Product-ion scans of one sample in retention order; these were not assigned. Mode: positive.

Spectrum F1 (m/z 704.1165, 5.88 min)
125.0009:0.048
184.0745:1.000

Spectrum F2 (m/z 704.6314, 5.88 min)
125.0010:0.041
184.0748:1.000
185.0773:0.227

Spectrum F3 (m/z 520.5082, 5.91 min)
184.0714:0.074
224.2359:0.042
252.2654:0.067
264.2680:0.726
502.4825:0.032
502.5038:0.217
520.5040:1.000

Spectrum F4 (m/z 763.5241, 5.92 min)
184.0723:0.438
502.3267:0.463
622.4949:1.000
622.5259:0.047
763.5159:0.763

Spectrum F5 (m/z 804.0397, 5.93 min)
184.0740:0.278
185.0746:0.083
502.3318:0.050
621.5092:0.083
744.5626:0.302
745.4861:0.166
745.5538:1.000
745.5823:0.498
804.0344:0.125

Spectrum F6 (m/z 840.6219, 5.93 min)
184.0736:0.150
782.5700:1.000
840.6187:0.208

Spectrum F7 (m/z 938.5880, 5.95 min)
184.0740:0.153
744.5515:1.000
938.5771:0.292

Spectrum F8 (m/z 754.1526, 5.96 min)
125.0023:0.189
166.0656:0.062
184.0740:1.000
262.2494:0.055
500.3152:0.101
528.5131:0.043
569.5097:0.063
570.5163:0.251
598.4942:0.041
693.5056:0.079
694.5085:0.280
711.5884:0.050
752.5831:0.072

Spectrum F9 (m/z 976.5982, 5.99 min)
184.0738:0.114
782.5683:1.000
976.5972:0.228

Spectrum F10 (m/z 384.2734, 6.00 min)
86.0977:0.024
104.1061:0.030
118.9223:0.045
162.9459:0.382
184.0718:0.039
222.0186:0.085
222.0400:0.022
240.0281:0.022
262.2524:0.271
264.2707:0.047
375.2667:0.246
384.2744:1.000

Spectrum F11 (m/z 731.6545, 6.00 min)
125.0005:0.042
184.0740:1.000
185.0766:0.362
186.0779:0.162
713.5834:0.045

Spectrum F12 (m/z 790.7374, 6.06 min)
184.0746:0.246
369.3526:0.176
404.3907:0.040
649.5234:0.053
732.5537:1.000

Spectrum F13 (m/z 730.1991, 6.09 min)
125.0002:0.069
184.0738:1.000

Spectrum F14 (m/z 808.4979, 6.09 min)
125.0005:0.044
184.0742:1.000
185.0767:0.312
186.0781:0.118
806.0133:0.086

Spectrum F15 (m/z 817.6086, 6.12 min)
86.0992:0.077
184.0733:0.867
185.0780:0.095
478.3251:0.091
550.3298:0.388
623.4962:0.058
645.4785:0.218
746.5804:0.043
758.5780:0.069
759.5701:0.440
759.6056:0.047
769.4783:0.286
806.5679:1.000
808.5776:0.090
809.5720:0.092
809.6020:0.053
814.9835:0.098

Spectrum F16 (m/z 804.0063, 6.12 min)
86.0988:0.071
124.9999:0.070
184.0745:1.000
185.0758:0.227
444.2267:0.057
782.5735:0.413
783.5761:0.419
784.5748:0.102

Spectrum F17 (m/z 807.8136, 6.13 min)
125.0007:0.088
184.0740:1.000
185.0762:0.359
805.0154:0.165

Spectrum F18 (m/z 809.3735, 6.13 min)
124.9997:0.069
184.0737:1.000
185.0766:0.352
186.0782:0.128
807.0151:0.044
807.5738:0.359

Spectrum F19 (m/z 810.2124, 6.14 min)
125.0011:0.116
184.0738:1.000
185.0764:0.247
186.0776:0.185
526.3271:0.054
804.5438:0.046

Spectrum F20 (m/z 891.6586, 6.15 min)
86.0993:0.043
184.0726:0.030
198.0855:0.015
198.0927:0.038
629.5499:0.022
629.5751:0.023
630.5533:0.071
631.5612:0.231
820.6067:0.089
833.5883:0.221
833.6454:0.036
888.7918:0.037
891.6511:1.000

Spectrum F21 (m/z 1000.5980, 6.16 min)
184.0733:0.136
806.5689:1.000
1000.5958:0.208

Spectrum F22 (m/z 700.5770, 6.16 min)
252.2677:0.056
264.2704:0.540
282.2793:0.065
502.4972:0.129
520.5086:0.502
538.5256:0.113
682.5613:1.000
700.5714:0.272

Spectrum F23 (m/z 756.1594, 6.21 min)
184.0747:1.000

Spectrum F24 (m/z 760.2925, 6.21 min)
125.0007:0.060
184.0743:1.000
185.0770:0.179

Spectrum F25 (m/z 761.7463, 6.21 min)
184.0745:1.000
185.0772:0.478
186.0785:0.360
187.0810:0.054
759.1632:0.077

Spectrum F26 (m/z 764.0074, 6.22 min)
126.0213:0.040
184.0742:1.000
185.0793:0.722
186.0771:0.622
186.0971:0.049
187.0834:0.263
623.4931:0.683

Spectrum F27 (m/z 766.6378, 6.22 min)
184.0744:0.228
623.5011:0.149
624.5062:0.135
625.5076:1.000

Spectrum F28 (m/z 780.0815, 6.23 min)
184.0744:0.369
184.0977:0.049
758.5565:0.799
758.5914:0.799
759.5725:1.000
760.5742:0.100

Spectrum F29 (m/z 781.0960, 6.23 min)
146.9816:0.195
184.0720:0.243
575.5040:0.252
597.4836:0.292
597.5065:0.195
721.4731:1.000

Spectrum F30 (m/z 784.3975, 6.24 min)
125.0024:0.058
184.0736:1.000
185.0774:0.190
186.0781:0.043

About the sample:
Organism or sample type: Homo sapiens
Method: QTOF positive mode
Material: plasma
Study: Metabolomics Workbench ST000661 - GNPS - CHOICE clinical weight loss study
